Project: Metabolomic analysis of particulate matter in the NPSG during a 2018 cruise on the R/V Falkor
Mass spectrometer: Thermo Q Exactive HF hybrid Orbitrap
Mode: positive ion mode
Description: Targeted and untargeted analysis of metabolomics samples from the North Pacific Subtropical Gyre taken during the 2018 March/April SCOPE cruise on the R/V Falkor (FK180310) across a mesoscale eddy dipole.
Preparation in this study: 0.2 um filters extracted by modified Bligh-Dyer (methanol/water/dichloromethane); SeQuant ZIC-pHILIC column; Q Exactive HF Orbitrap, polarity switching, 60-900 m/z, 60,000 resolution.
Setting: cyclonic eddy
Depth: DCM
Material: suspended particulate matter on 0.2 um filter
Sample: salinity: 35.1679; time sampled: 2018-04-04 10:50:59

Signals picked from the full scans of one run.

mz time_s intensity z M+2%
365.093 606 6.4e4 - -
390.212 606 5.6e4 - -
418.244 606 5.5e4 - -
340.036 606 5.4e4 - -
89.042 606 5.2e4 - -
172.116 606 4.8e4 - -
331.175 606 4.1e4 - -
404.228 606 3.7e4 - -
306.191 607 1.6e5 - -
406.244 607 6.1e4 - -
99.081 608 1.2e5 - -
183.138 608 5.7e4 - -
259.008 608 5.3e4 - -
237.112 608 4.1e4 - -
354.939 608 3.8e4 - -
216.123 609 1.8e5 - -
304.175 609 1.4e5 - -
187.097 609 7.8e4 - -
350.181 609 6.4e4 - -
316.176 609 5.8e4 - -
153.033 609 4.9e4 - -
140.079 609 4.6e4 - -
287.149 609 4.5e4 - -
327.180 609 3.8e4 - -
183.113 609 3.7e4 - -
137.096 610 3.0e5 - -
322.186 610 1.5e5 - -
193.122 610 1.4e5 - -
364.233 610 1.2e5 - -
111.044 610 1.2e5 - -
285.030 610 7.4e4 - -
170.089 610 6.7e4 - -
229.107 610 5.9e4 - -
332.170 610 5.9e4 - -
112.051 610 5.4e4 - -
233.980 610 3.8e4 - -
115.076 611 3.0e5 - -
131.118 611 1.6e5 - -
292.175 611 1.5e5 - -
378.212 611 1.4e5 - -
302.196 611 8.0e4 - -
140.107 611 4.8e4 - -
118.035 611 4.0e4 - -
341.196 612 6.6e4 - -
83.050 612 5.3e4 - -
278.212 612 4.4e4 - -
271.190 612 3.4e4 - -
63.064 612 2.0e5 - -
112.084 612 4.7e4 - -
207.138 612 4.6e4 - -
330.191 612 4.1e4 - -
289.165 612 3.8e4 - -
87.045 613 1.4e5 - -
294.191 613 6.3e4 - -
338.217 613 5.7e4 - -
286.165 613 4.7e4 - -
264.181 613 4.0e4 - -
259.118 613 4.0e4 - -
290.160 614 2.0e5 - -
320.207 614 1.5e5 - -
234.134 614 1.5e5 - -
288.180 614 1.2e5 - -
373.093 614 6.6e4 - -
391.284 614 5.3e4 - -
140.067 614 4.6e4 - -
86.061 615 1.8e5 - -
146.081 615 1.4e5 - -
246.170 615 1.3e5 - -
324.202 615 1.2e5 - -
352.197 615 6.9e4 - -
219.989 615 5.3e4 - -
335.189 615 4.6e4 - -
184.105 615 4.1e4 - -
424.254 615 3.9e4 - -
247.167 615 3.8e4 - -
131.070 616 8.2e4 - -
167.071 616 7.4e4 - -
436.254 616 7.0e4 - -
172.097 616 6.1e4 - -
157.086 617 1.3e5 - -
98.069 617 5.2e4 - -
139.087 617 4.3e4 - -
188.092 617 4.2e4 - -
396.037 617 3.5e4 - -
143.055 618 4.8e4 - -
116.107 619 1.5e5 - -
106.050 619 1.2e5 - -
420.259 619 6.7e4 - -
138.055 619 5.0e4 - -
152.036 619 4.2e4 - -
422.275 619 4.0e4 - -
126.091 619 3.9e4 - -
434.239 619 3.8e4 - -
336.202 620 2.5e5 1 -
350.217 620 1.0e5 - -
169.134 620 8.9e4 - -
153.033 620 4.9e4 - -
348.202 622 1.2e5 - -
88.040 622 8.5e4 - -
357.098 622 6.1e4 - -
294.155 622 5.0e4 - -
275.149 622 4.3e4 - -
448.254 622 3.9e4 - -
118.062 622 2.0e5 - -
180.062 622 1.8e5 - -
238.052 622 9.1e4 - -
174.113 622 8.7e4 - -
259.118 622 5.0e4 - -
138.066 622 3.4e4 - -
320.170 623 6.9e4 - -
261.133 623 5.8e4 - -
678.996 623 4.8e4 - -
127.112 623 4.5e4 - -
189.076 623 4.4e4 - -
167.143 623 4.4e4 - -
84.081 623 3.9e4 - -
76.040 624 2.5e5 - -
94.546 624 2.3e5 - -
292.139 624 6.1e4 - -
221.088 624 3.8e4 - -
175.112 625 5.0e4 - -
140.107 625 4.8e4 - -
172.116 625 4.5e4 - -
244.118 625 4.2e4 - -
119.069 625 3.6e4 - -
145.061 626 9.5e4 - -
297.170 631 6.3e4 - -
84.012 632 1.4e5 - -
382.244 632 7.4e4 - -
244.191 632 4.7e4 - -
337.205 632 4.2e4 - -
167.118 632 3.8e4 - -
126.091 632 3.6e4 - -
396.970 632 4.9e4 - -
396.037 632 4.5e4 - -
390.248 632 4.1e4 - -
299.185 632 3.8e4 - -
128.954 633 2.9e5 - -
219.989 633 7.7e4 - -
313.044 633 4.1e4 - -
228.131 633 3.9e4 - -
271.116 633 3.6e4 - -
268.155 633 3.4e4 - -
165.091 634 1.6e5 - -
272.149 634 5.3e4 - -
105.045 634 3.8e4 - -
149.060 635 4.8e4 - -
253.180 635 4.7e4 - -
289.164 635 3.8e4 - -
274.201 635 3.7e4 - -
175.071 637 9.1e4 - -
233.981 637 5.1e4 - -
313.143 637 4.9e4 - -
83.015 638 1.3e5 - -
348.070 638 7.5e4 - -
112.084 638 5.2e4 - -
207.102 638 4.5e4 - -
242.020 639 3.5e4 - -
159.077 640 8.2e4 - -
259.118 640 4.2e4 - -
237.112 640 3.5e4 - -
168.044 641 1.1e5 - -
176.103 641 9.2e4 - -
331.175 641 3.8e4 - -
346.186 641 3.7e4 - -
249.185 641 3.6e4 - -
416.051 642 5.1e4 - -
73.077 642 3.6e4 - -
107.086 643 1.3e5 - -
334.222 643 7.0e4 - -
105.045 643 3.7e4 - -
388.233 643 3.6e4 - -
157.170 644 4.8e4 - -
60.058 645 7.9e4 - -
106.066 645 5.8e4 - -
408.259 645 5.1e4 - -
390.249 645 4.6e4 - -
140.107 645 4.5e4 - -
207.138 645 4.2e4 - -
212.212 645 3.7e4 - -
252.083 646 1.2e5 - -
429.016 646 4.0e4 - -
102.055 647 1.4e5 - -
211.056 647 1.1e5 - -
183.113 647 4.1e4 - -
295.191 647 3.8e4 - -
227.034 647 3.5e4 - -
185.154 648 4.5e4 - -
139.087 648 3.5e4 - -
244.154 649 9.5e4 - -
157.980 649 5.9e4 - -
233.038 649 5.4e4 - -
83.050 649 4.5e4 - -
278.212 649 4.3e4 - -
283.283 649 4.3e4 - -
240.123 649 4.2e4 - -
264.181 649 3.4e4 - -
380.228 650 1.5e5 - -
198.149 650 6.4e4 - -
330.191 650 3.8e4 - -
